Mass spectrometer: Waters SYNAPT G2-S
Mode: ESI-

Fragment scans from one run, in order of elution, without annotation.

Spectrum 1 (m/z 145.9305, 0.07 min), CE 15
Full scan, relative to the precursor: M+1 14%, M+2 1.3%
139.089: 100

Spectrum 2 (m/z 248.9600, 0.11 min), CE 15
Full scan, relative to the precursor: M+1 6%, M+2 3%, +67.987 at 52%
51.491: 63
101.321: 24
107.143: 45
140.588: 29
152.917: 45
174.780: 55
180.908: 24
205.322: 100

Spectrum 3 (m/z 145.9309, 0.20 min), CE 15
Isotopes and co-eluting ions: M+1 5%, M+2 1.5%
65.410: 100
99.926: 86

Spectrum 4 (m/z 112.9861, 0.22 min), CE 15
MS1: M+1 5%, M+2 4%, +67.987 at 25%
83.587: 100

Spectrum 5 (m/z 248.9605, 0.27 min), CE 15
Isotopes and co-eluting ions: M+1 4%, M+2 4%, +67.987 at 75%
112.986: 100

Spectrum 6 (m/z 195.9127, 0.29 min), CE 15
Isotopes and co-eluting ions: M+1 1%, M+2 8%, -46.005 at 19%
101.305: 100
113.195: 64
142.353: 88

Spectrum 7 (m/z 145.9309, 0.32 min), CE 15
124.255: 100
125.495: 83

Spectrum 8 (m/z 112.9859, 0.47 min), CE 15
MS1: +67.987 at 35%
99.925: 100

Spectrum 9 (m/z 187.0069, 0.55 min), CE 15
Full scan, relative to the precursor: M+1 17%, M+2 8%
79.958: 100

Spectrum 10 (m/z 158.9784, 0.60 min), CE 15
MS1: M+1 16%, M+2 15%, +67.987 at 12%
71.000: 36
72.000: 12
72.996: 19
88.991: 10
114.987: 100
115.989: 14

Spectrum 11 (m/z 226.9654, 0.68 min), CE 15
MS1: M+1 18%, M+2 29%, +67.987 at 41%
136.923: 62
136.931: 100
138.919: 59
151.048: 53
168.074: 91
170.883: 47

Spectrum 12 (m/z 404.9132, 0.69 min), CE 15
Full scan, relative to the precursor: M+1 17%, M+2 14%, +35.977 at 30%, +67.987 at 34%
92.927: 75
94.924: 89
96.921: 23
96.957: 37
96.970: 23
123.083: 20
146.866: 34
153.028: 29
168.077: 42
176.917: 27
234.851: 18
234.865: 100
236.865: 80
238.861: 19
241.036: 29
260.874: 19
278.858: 90
279.841: 17
292.016: 31
294.822: 95
296.819: 23
316.815: 22

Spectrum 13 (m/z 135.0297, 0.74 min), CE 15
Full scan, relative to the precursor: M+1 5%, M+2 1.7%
75.009: 100

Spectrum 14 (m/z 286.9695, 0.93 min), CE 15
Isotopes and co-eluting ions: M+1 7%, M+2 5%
96.020: 4
96.960: 5
111.009: 5
114.054: 3
124.015: 14
127.955: 7
152.003: 4
155.952: 5
156.954: 4
167.021: 100
167.882: 5
168.025: 3
191.021: 10

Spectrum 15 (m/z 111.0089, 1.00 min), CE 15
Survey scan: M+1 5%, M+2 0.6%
78.108: 100

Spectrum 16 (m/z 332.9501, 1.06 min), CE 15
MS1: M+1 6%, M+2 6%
78.959: 18
87.011: 77
96.960: 80
111.008: 29
111.014: 14
118.942: 32
151.001: 32
160.891: 20
169.012: 54
173.011: 18
190.971: 17
199.938: 20
210.939: 16
213.005: 17
216.911: 17
222.837: 18
228.940: 100
228.949: 29
229.875: 17
234.871: 20
252.938: 22
303.068: 15

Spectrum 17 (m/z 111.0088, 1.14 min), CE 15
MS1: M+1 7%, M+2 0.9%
80.603: 100

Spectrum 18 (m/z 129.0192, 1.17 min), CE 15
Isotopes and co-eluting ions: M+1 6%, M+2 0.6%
82.643: 100

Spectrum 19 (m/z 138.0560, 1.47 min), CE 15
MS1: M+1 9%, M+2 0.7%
95.034: 80
108.021: 84
109.027: 60
120.046: 79
122.023: 100
138.054: 76

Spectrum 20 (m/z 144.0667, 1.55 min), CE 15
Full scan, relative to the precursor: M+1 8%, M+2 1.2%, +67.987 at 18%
100.078: 100

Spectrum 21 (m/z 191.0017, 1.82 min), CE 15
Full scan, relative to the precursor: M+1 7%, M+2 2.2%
87.009: 44
99.008: 30
111.011: 24
118.031: 30
137.024: 25
145.893: 22
148.903: 80
150.017: 43
162.893: 22
176.071: 30
179.005: 58
180.022: 53
180.030: 100

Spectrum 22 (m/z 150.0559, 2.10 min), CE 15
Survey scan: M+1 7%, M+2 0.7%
107.036: 88
109.031: 91
111.047: 60
150.054: 100

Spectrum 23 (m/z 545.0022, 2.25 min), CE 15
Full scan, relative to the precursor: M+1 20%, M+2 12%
79.956: 4
93.034: 11
94.037: 4
172.992: 100
173.994: 22
174.987: 8
271.009: 3
336.187: 4
368.104: 5

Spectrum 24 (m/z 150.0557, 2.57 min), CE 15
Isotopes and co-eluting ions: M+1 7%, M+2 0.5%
93.035: 99
108.045: 66
109.068: 52
150.060: 100

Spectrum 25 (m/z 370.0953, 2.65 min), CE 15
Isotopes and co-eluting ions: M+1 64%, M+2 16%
113.026: 97
121.029: 90
122.061: 56
125.058: 54
137.024: 52
147.050: 76
149.059: 87
151.057: 55
160.049: 58
164.050: 58
172.100: 66
193.048: 76
195.065: 100
199.117: 67
203.063: 53
206.998: 71
213.088: 51
288.123: 77
290.112: 52
290.130: 76
290.140: 87
370.097: 91

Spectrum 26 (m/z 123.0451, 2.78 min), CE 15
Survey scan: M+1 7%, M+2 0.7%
74.130: 14
123.044: 100

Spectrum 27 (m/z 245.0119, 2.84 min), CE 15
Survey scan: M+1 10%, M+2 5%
89.945: 3
108.021: 7
109.028: 4
122.037: 35
123.043: 12
136.013: 3
139.891: 6
146.072: 5
149.062: 13
163.078: 6
165.054: 100
165.091: 43
165.164: 7
165.213: 4
166.060: 16
166.096: 8
167.035: 5
172.051: 6
184.082: 6
245.011: 3

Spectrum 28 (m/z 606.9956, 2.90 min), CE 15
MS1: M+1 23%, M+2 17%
79.957: 4
107.050: 14
187.007: 100
188.009: 8
397.001: 24
398.005: 6

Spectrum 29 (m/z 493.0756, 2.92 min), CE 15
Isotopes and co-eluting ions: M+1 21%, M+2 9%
113.024: 5
187.007: 6
275.200: 4
319.190: 100
320.193: 19

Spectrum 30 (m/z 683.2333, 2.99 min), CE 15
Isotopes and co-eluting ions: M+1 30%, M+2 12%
61.988: 4
80.969: 3
108.053: 3
126.091: 4
187.007: 100
188.007: 12
188.012: 5
189.009: 6
201.051: 4
202.999: 5
204.005: 4
268.085: 3
283.993: 3
284.033: 3
285.041: 3
347.044: 3
377.153: 5
405.103: 4
420.105: 4
460.143: 3
512.058: 4
513.060: 5

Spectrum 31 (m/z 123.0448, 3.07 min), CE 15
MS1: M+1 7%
64.022: 43
123.045: 100

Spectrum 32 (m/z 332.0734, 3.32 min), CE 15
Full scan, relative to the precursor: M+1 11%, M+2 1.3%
101.073: 41
127.051: 85
136.054: 39
145.061: 100
147.892: 30
150.070: 68
174.055: 31
177.055: 36
189.055: 28
192.048: 34
194.907: 32
201.046: 45
208.046: 27
214.092: 30
228.043: 36
236.068: 27
243.879: 43
247.095: 35
256.988: 33
266.320: 69
267.139: 58
270.003: 29

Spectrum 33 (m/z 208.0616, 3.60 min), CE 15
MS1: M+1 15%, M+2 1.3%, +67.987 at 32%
73.948: 100
131.037: 81
148.922: 93
151.038: 52
154.872: 56
177.019: 89

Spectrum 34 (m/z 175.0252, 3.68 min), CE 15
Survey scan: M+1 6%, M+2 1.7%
86.977: 34
130.967: 41
146.960: 39
151.086: 59
162.066: 50
173.027: 100

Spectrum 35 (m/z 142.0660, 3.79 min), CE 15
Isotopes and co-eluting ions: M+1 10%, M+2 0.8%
88.874: 71
115.036: 100
126.034: 58
142.062: 98

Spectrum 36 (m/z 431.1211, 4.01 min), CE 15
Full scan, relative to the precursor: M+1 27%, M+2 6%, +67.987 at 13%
83.013: 48
93.033: 79
103.057: 48
118.040: 54
142.081: 50
149.907: 54
160.074: 79
167.916: 50
181.880: 52
183.099: 56
204.066: 100
209.079: 56
218.027: 100
234.989: 83
238.966: 69
248.017: 52
256.097: 75
258.111: 75
259.061: 79
304.061: 100
347.849: 50
431.125: 69

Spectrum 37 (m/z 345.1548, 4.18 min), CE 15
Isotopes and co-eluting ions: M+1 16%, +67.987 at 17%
72.992: 36
108.989: 28
110.039: 29
113.026: 33
113.941: 33
149.057: 39
160.074: 33
164.050: 67
172.961: 26
189.092: 25
196.089: 33
198.146: 43
209.078: 74
219.154: 29
246.943: 29
257.131: 41
269.182: 29
280.795: 52
300.128: 36
311.087: 26
330.067: 72
345.157: 100

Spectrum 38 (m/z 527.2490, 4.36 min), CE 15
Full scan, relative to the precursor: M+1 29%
319.192: 100
320.195: 26
321.203: 7
527.246: 5

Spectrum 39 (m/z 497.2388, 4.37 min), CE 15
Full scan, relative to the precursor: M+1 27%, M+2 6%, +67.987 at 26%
321.206: 100
322.210: 22
497.240: 15

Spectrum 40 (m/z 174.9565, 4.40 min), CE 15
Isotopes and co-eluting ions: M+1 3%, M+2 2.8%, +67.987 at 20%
132.905: 100

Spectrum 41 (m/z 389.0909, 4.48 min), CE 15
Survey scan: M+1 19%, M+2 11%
113.028: 18
127.050: 27
129.023: 31
134.036: 17
151.113: 64
169.124: 100
180.039: 24
193.992: 29
202.065: 29
213.112: 39
236.102: 31
251.138: 30
251.149: 31
270.153: 31
274.891: 20
281.074: 35
284.791: 20
287.091: 20
297.046: 18
298.058: 17
342.021: 24
389.089: 54

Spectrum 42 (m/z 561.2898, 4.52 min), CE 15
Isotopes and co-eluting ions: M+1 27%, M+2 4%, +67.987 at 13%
127.052: 14
140.107: 4
145.062: 20
207.151: 16
225.161: 3
251.139: 8
269.151: 100
270.155: 14
319.191: 13
561.289: 15

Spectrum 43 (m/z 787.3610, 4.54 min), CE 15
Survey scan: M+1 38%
145.062: 14
175.075: 10
191.108: 9
251.140: 10
252.138: 13
269.149: 70
270.152: 10
290.061: 9
291.120: 9
319.193: 43
341.120: 12
345.023: 11
345.157: 11
427.155: 9
428.160: 9
519.154: 15
611.324: 25
611.345: 28
612.333: 10
654.288: 10
768.997: 10
787.363: 100

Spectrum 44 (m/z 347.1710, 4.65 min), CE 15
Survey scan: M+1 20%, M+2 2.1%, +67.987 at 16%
111.008: 4
113.025: 5
123.042: 4
129.040: 7
132.964: 5
142.097: 9
148.048: 7
155.065: 7
157.015: 4
160.053: 5
163.094: 5
172.086: 8
191.105: 7
192.012: 7
219.052: 5
244.050: 5
254.049: 5
286.848: 16
292.072: 8
302.213: 5
331.061: 4
347.169: 100

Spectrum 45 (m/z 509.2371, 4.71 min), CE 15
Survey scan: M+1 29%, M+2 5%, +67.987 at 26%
85.030: 4
113.024: 4
333.206: 100
334.210: 22
509.239: 5

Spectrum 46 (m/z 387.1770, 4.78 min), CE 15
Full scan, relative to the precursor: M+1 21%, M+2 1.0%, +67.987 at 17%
273.184: 4
275.200: 4
319.190: 100
320.194: 27
387.177: 12

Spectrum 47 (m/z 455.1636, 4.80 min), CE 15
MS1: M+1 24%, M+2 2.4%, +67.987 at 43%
177.057: 4
213.150: 3
235.076: 4
319.190: 100
320.192: 14
365.080: 4
387.177: 37
389.197: 3

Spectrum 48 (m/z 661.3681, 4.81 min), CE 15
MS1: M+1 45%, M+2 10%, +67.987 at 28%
151.004: 44
269.121: 81
273.876: 41
319.192: 70
325.076: 45
387.177: 48
394.271: 39
400.938: 50
401.163: 34
401.197: 70
421.053: 47
421.806: 34
435.127: 67
456.166: 42
457.167: 31
478.965: 36
496.125: 38
503.137: 100
520.217: 38
539.019: 39
571.050: 41
577.226: 52

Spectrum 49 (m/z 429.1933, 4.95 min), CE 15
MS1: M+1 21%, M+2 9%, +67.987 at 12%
75.010: 15
85.028: 18
137.094: 24
149.009: 14
160.051: 17
171.083: 18
191.143: 14
201.195: 13
202.065: 22
232.070: 19
232.097: 16
253.055: 14
268.089: 18
296.115: 16
296.921: 17
299.163: 15
304.072: 18
326.981: 16
349.764: 14
366.774: 17
385.219: 14
429.195: 100

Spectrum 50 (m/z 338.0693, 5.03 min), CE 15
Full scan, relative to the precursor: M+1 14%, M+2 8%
132.054: 4
146.037: 11
153.089: 3
158.039: 3
159.044: 29
181.944: 4
190.981: 3
258.113: 100
259.117: 20
338.068: 7

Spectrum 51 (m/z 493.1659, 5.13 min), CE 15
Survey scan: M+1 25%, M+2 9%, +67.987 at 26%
85.030: 18
149.062: 100
159.044: 22
171.948: 39
193.038: 19
219.139: 50
219.144: 36
220.143: 29
237.027: 27
247.098: 16
262.122: 19
285.111: 56
285.158: 17
286.108: 21
291.877: 19
318.079: 16
361.150: 26
387.197: 21
399.141: 17
411.150: 43
430.166: 33
447.173: 34

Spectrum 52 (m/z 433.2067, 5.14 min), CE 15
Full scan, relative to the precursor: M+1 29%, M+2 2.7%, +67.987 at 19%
102.948: 51
108.958: 44
115.005: 63
157.087: 88
174.956: 61
182.065: 56
186.941: 66
193.086: 51
205.051: 71
213.091: 85
228.913: 44
242.091: 46
251.033: 44
257.170: 90
258.107: 56
263.830: 46
265.130: 68
281.800: 44
319.860: 46
332.063: 100
353.095: 71
366.027: 44

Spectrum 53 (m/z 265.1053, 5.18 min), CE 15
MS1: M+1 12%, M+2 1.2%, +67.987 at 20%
75.028: 28
119.050: 20
132.904: 16
149.095: 17
149.908: 34
165.055: 100
175.063: 31
178.908: 41
187.082: 23
190.938: 26
203.068: 18
205.083: 38
219.864: 21
222.084: 25
222.819: 16
247.092: 23
265.102: 55

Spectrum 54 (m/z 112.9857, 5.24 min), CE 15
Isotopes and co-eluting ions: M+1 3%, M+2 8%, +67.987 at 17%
79.941: 70
83.075: 68
84.967: 39
99.926: 100
108.119: 33

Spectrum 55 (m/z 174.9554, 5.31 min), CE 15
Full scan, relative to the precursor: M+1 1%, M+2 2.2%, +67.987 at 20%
137.064: 100

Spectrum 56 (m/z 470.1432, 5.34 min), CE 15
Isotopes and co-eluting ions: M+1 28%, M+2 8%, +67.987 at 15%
112.986: 6
146.033: 8
159.031: 12
159.045: 4
160.032: 7
185.024: 7
191.985: 5
227.890: 5
244.127: 4
270.111: 14
271.121: 36
272.129: 100
272.713: 6
273.125: 5
273.130: 6
274.131: 12
294.107: 5
323.247: 4
352.113: 5
381.158: 4
453.143: 7
470.142: 94

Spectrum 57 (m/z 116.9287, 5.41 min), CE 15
99.926: 100
116.929: 13

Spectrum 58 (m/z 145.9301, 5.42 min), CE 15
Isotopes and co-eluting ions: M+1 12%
67.105: 100
99.926: 100

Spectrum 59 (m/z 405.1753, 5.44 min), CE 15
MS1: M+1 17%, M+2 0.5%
99.081: 36
159.892: 24
174.034: 26
175.895: 24
179.877: 35
194.960: 27
209.120: 26
216.263: 34
225.868: 23
238.031: 24
245.164: 25
270.033: 24
270.213: 30
275.694: 25
276.078: 54
287.148: 38
327.723: 36
342.280: 46
361.191: 69
387.161: 81
400.838: 33
405.174: 100

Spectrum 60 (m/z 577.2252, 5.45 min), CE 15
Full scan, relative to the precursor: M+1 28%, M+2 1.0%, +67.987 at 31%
85.030: 15
113.023: 6
117.021: 7
158.141: 6
174.954: 6
179.109: 7
181.920: 9
222.082: 7
276.106: 6
286.848: 8
333.205: 100
334.180: 8
374.071: 8
397.850: 8
402.196: 9
419.791: 9
445.239: 7
447.149: 9
464.953: 7
532.060: 8
533.849: 6
577.233: 22

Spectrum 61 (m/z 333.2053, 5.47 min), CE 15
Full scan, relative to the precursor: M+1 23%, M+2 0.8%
104.026: 23
160.899: 22
172.057: 20
184.052: 41
195.080: 17
205.086: 22
207.036: 32
208.852: 33
208.864: 28
225.867: 100
225.872: 55
226.866: 23
227.128: 15
240.075: 18
243.880: 67
257.079: 48
261.108: 32
265.048: 20
268.838: 16
286.848: 24
290.995: 22
333.203: 31

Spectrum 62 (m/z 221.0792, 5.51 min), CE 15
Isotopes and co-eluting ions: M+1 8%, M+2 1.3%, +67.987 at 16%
135.044: 19
138.053: 22
143.013: 19
147.914: 39
149.060: 73
165.018: 26
165.040: 30
167.069: 36
175.077: 38
178.081: 25
193.773: 31
221.077: 100

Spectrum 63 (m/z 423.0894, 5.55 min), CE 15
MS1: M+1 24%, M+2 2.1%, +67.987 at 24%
107.049: 83
138.935: 52
159.044: 78
179.998: 67
193.019: 63
208.851: 52
209.868: 59
215.035: 74
221.074: 66
227.070: 100
235.934: 57
245.119: 50
247.060: 67
247.098: 70
249.116: 63
249.143: 61
250.837: 54
263.095: 76
263.843: 50
289.074: 53
356.834: 50
357.218: 50
